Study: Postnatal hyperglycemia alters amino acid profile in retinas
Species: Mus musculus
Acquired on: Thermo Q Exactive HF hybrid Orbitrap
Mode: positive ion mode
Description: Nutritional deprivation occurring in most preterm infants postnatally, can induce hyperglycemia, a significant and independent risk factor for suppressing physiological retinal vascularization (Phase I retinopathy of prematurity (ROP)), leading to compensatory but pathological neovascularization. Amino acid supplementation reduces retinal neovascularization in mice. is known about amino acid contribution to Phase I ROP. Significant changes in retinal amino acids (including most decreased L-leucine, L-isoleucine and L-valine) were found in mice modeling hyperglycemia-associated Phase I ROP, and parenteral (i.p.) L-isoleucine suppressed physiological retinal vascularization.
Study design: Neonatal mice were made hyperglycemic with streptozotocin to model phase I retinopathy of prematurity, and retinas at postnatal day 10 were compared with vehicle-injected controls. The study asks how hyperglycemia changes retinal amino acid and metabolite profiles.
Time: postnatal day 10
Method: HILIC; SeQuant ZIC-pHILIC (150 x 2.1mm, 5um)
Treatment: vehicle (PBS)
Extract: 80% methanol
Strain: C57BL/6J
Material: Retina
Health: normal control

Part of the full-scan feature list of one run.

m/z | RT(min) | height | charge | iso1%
267.0584 | 8.44 | 1.4e5 | - | -
591.1523 | 8.44 | 4.5e4 | - | -
487.3753 | 8.44 | 4.5e4 | - | -
456.1840 | 8.44 | 4.2e4 | - | -
256.1651 | 8.44 | 3.5e4 | - | -
204.1340 | 8.46 | 3.3e5 | 1 | 10
112.0724 | 8.46 | 2.1e5 | - | -
152.1583 | 8.46 | 5.8e4 | - | -
95.0245 | 8.46 | 5.6e4 | - | -
114.0917 | 8.49 | 2.4e5 | 1 | 5
224.1125 | 8.49 | 1.0e5 | - | -
179.0483 | 8.49 | 9.1e4 | - | -
396.1391 | 8.49 | 6.7e4 | - | -
439.1062 | 8.49 | 6.3e4 | - | -
442.1193 | 8.49 | 6.2e4 | - | -
213.0944 | 8.49 | 4.3e4 | - | -
122.0264 | 8.49 | 4.1e4 | - | -
149.0235 | 8.49 | 4.1e4 | - | -
144.1382 | 8.49 | 4.0e4 | - | -
363.1432 | 8.49 | 3.9e4 | - | -
127.1231 | 8.51 | 1.2e5 | - | -
112.0300 | 8.51 | 1.1e5 | - | -
356.1462 | 8.51 | 7.8e4 | - | -
205.1180 | 8.53 | 5.0e4 | - | -
284.1601 | 8.53 | 3.8e4 | - | -
151.9554 | 8.55 | 7.7e4 | - | -
195.0650 | 8.55 | 3.3e4 | - | -
194.1021 | 8.55 | 3.2e4 | - | -
245.0765 | 8.58 | 7.8e4 | - | -
153.0250 | 8.58 | 5.8e4 | - | -
216.0683 | 8.58 | 3.5e4 | - | -
152.1590 | 8.60 | 1.3e5 | - | -
174.0796 | 8.60 | 1.1e5 | - | -
152.0329 | 8.60 | 4.7e4 | - | -
255.0046 | 8.60 | 4.5e4 | - | -
244.1288 | 8.60 | 3.2e4 | - | -
175.0712 | 8.62 | 4.0e5 | 1 | 9
217.1180 | 8.62 | 2.0e5 | - | -
238.0741 | 8.62 | 9.5e4 | - | -
152.0260 | 8.62 | 7.0e4 | - | -
152.1919 | 8.62 | 5.5e4 | - | -
192.0104 | 8.62 | 5.2e4 | - | -
325.1924 | 8.62 | 3.6e4 | - | -
383.2174 | 8.62 | 3.3e4 | - | -
560.1201 | 8.64 | 2.3e5 | - | -
304.1028 | 8.64 | 1.6e5 | - | -
158.0446 | 8.64 | 1.3e5 | - | -
430.1568 | 8.64 | 1.2e5 | - | -
217.0679 | 8.64 | 7.4e4 | - | -
81.0454 | 8.64 | 7.2e4 | - | -
786.1647 | 8.64 | 6.4e4 | - | -
498.1195 | 8.64 | 6.3e4 | - | -
149.1005 | 8.64 | 4.8e4 | - | -
149.0235 | 8.64 | 4.6e4 | - | -
128.0455 | 8.64 | 4.2e4 | - | -
151.5423 | 8.64 | 4.1e4 | - | -
369.0514 | 8.64 | 3.8e4 | - | -
626.9064 | 8.64 | 3.5e4 | - | -
152.5727 | 8.64 | 3.4e4 | - | -
188.1279 | 8.64 | 3.3e4 | - | -
347.0696 | 8.66 | 2.8e5 | 1 | 12
326.0847 | 8.66 | 1.6e5 | - | -
454.1554 | 8.66 | 1.4e5 | 1 | 24
385.1262 | 8.66 | 1.4e5 | - | -
363.1444 | 8.66 | 1.1e5 | - | -
244.1110 | 8.66 | 1.0e5 | - | -
203.1387 | 8.66 | 7.4e4 | - | -
216.0975 | 8.66 | 4.3e4 | - | -
151.5390 | 8.66 | 3.9e4 | - | -
152.5759 | 8.66 | 3.7e4 | - | -
197.1143 | 8.69 | 2.6e5 | - | -
110.0353 | 8.69 | 2.5e5 | - | -
193.0831 | 8.69 | 1.5e5 | - | -
299.1460 | 8.69 | 8.8e4 | - | -
272.0563 | 8.69 | 5.7e4 | - | -
493.0525 | 8.69 | 4.7e4 | - | -
134.0461 | 8.69 | 3.9e4 | - | -
164.0668 | 8.69 | 3.4e4 | - | -
539.0963 | 8.69 | 3.4e4 | - | -
175.0356 | 8.71 | 1.4e5 | - | -
204.0864 | 8.71 | 1.1e5 | - | -
222.7954 | 8.71 | 5.2e4 | - | -
476.1368 | 8.71 | 4.2e4 | - | -
100.0398 | 8.71 | 3.9e4 | - | -
561.1233 | 8.71 | 3.8e4 | - | -
155.0100 | 8.73 | 1.3e5 | - | -
198.1234 | 8.73 | 6.2e4 | - | -
876.3180 | 8.73 | 5.0e4 | - | -
324.9810 | 8.73 | 4.1e4 | - | -
271.0223 | 8.73 | 3.4e4 | - | -
123.0405 | 8.73 | 3.2e4 | - | -
341.0616 | 8.75 | 1.6e5 | 1 | 15
218.0023 | 8.75 | 1.0e5 | - | -
168.0765 | 8.75 | 6.0e4 | - | -
203.1023 | 8.75 | 3.8e4 | - | -
429.2453 | 8.75 | 3.6e4 | - | -
74.0243 | 8.75 | 3.5e4 | - | -
158.1173 | 8.75 | 3.3e4 | - | -
152.5768 | 8.75 | 3.2e4 | - | -
129.1024 | 8.77 | 2.1e5 | - | -
151.9894 | 8.77 | 1.1e5 | - | -
152.1251 | 8.77 | 6.1e4 | - | -
153.0946 | 8.77 | 5.2e4 | - | -
104.0329 | 8.77 | 4.9e4 | - | -
186.0759 | 8.77 | 4.4e4 | - | -
152.1925 | 8.77 | 4.0e4 | - | -
109.0513 | 8.77 | 3.7e4 | - | -
324.9834 | 8.77 | 3.5e4 | - | -
158.1536 | 8.77 | 3.2e4 | - | -
759.2295 | 8.80 | 4.1e5 | 1 | 27
692.1615 | 8.80 | 3.5e4 | - | -
435.1481 | 8.82 | 2.4e5 | 1 | 18
341.1736 | 8.82 | 7.3e4 | - | -
134.0812 | 8.82 | 6.8e4 | - | -
479.1122 | 8.82 | 6.4e4 | - | -
207.6264 | 8.82 | 4.7e4 | - | -
395.1283 | 8.82 | 3.8e4 | - | -
210.0606 | 8.82 | 3.4e4 | - | -
275.1490 | 8.84 | 2.0e5 | - | -
194.0843 | 8.84 | 1.1e5 | - | -
86.0607 | 8.84 | 8.1e4 | - | -
216.1228 | 8.84 | 5.6e4 | - | -
222.0969 | 8.84 | 5.6e4 | - | -
231.0908 | 8.84 | 5.1e4 | - | -
891.2711 | 8.84 | 4.8e4 | - | -
131.0834 | 8.84 | 4.5e4 | - | -
230.1214 | 8.84 | 4.1e4 | - | -
288.2024 | 8.84 | 3.4e4 | - | -
202.0424 | 8.84 | 3.4e4 | - | -
238.0860 | 8.84 | 3.3e4 | - | -
162.0499 | 8.86 | 6.1e4 | - | -
113.0350 | 8.86 | 5.8e4 | - | -
473.1038 | 8.86 | 5.6e4 | - | -
215.0941 | 8.86 | 3.4e4 | - | -
188.0540 | 8.86 | 3.3e4 | - | -
166.0722 | 8.89 | 3.6e5 | 1 | 8
328.0623 | 8.89 | 2.3e5 | 1 | 13
413.1776 | 8.89 | 1.3e5 | 1 | 22
332.1923 | 8.89 | 1.0e5 | - | -
176.1279 | 8.89 | 9.3e4 | - | -
257.0739 | 8.89 | 8.2e4 | - | -
244.0788 | 8.89 | 7.4e4 | - | -
588.1105 | 8.89 | 5.2e4 | - | -
224.0583 | 8.91 | 2.2e5 | - | -
270.1444 | 8.91 | 2.1e5 | 1 | 18
130.0593 | 8.91 | 1.8e5 | - | -
130.1127 | 8.91 | 1.6e5 | - | -
329.1737 | 8.91 | 9.6e4 | - | -
310.1140 | 8.91 | 8.8e4 | - | -
206.1021 | 8.91 | 5.6e4 | - | -
80.0501 | 8.91 | 4.8e4 | - | -
246.0944 | 8.91 | 4.8e4 | - | -
132.0905 | 8.91 | 4.5e4 | - | -
400.2439 | 8.91 | 3.7e4 | - | -
612.1584 | 8.91 | 3.2e4 | - | -
347.1070 | 8.94 | 2.8e5 | 1 | 13
284.1865 | 8.94 | 2.7e5 | - | -
152.0909 | 8.94 | 2.7e5 | - | -
165.1264 | 8.94 | 1.1e5 | - | -
130.9665 | 8.94 | 7.6e4 | - | -
76.0885 | 8.94 | 5.1e4 | - | -
196.0632 | 8.94 | 3.9e4 | - | -
307.0776 | 8.96 | 1.0e5 | - | -
96.0813 | 8.96 | 9.4e4 | - | -
192.0740 | 8.96 | 5.2e4 | - | -
305.9846 | 8.96 | 5.1e4 | - | -
356.2177 | 8.96 | 4.4e4 | - | -
146.0269 | 8.96 | 4.1e4 | - | -
284.0111 | 8.98 | 3.7e5 | - | -
212.0384 | 8.98 | 1.0e5 | - | -
495.1866 | 8.98 | 8.1e4 | - | -
170.0519 | 8.98 | 7.1e4 | - | -
171.0893 | 8.98 | 5.2e4 | - | -
122.0935 | 8.98 | 4.2e4 | - | -
130.1321 | 8.98 | 4.1e4 | - | -
875.9177 | 8.98 | 3.6e4 | - | -
152.0900 | 9.00 | 2.5e5 | - | -
72.0924 | 9.00 | 1.3e5 | - | -
212.1495 | 9.00 | 8.4e4 | - | -
222.7967 | 9.00 | 6.8e4 | - | -
170.1318 | 9.00 | 6.8e4 | - | -
230.0955 | 9.00 | 5.1e4 | - | -
935.5015 | 9.00 | 4.8e4 | - | -
850.2820 | 9.00 | 4.8e4 | - | -
401.1777 | 9.00 | 4.0e4 | - | -
132.9647 | 9.00 | 3.8e4 | - | -
104.1074 | 9.00 | 3.7e4 | - | -
246.1082 | 9.00 | 3.3e4 | - | -
75.0763 | 9.02 | 2.7e5 | - | -
611.1545 | 9.02 | 1.2e5 | - | -
388.0723 | 9.02 | 1.1e5 | - | -
212.0400 | 9.02 | 8.8e4 | - | -
97.0766 | 9.02 | 5.2e4 | - | -
187.1075 | 9.02 | 5.0e4 | - | -
306.1770 | 9.02 | 4.8e4 | - | -
329.1558 | 9.02 | 3.9e4 | - | -
283.8369 | 9.02 | 3.5e4 | - | -
147.0473 | 9.04 | 8.0e4 | - | -
518.1722 | 9.04 | 7.2e4 | - | -
444.6179 | 9.04 | 4.5e4 | - | -
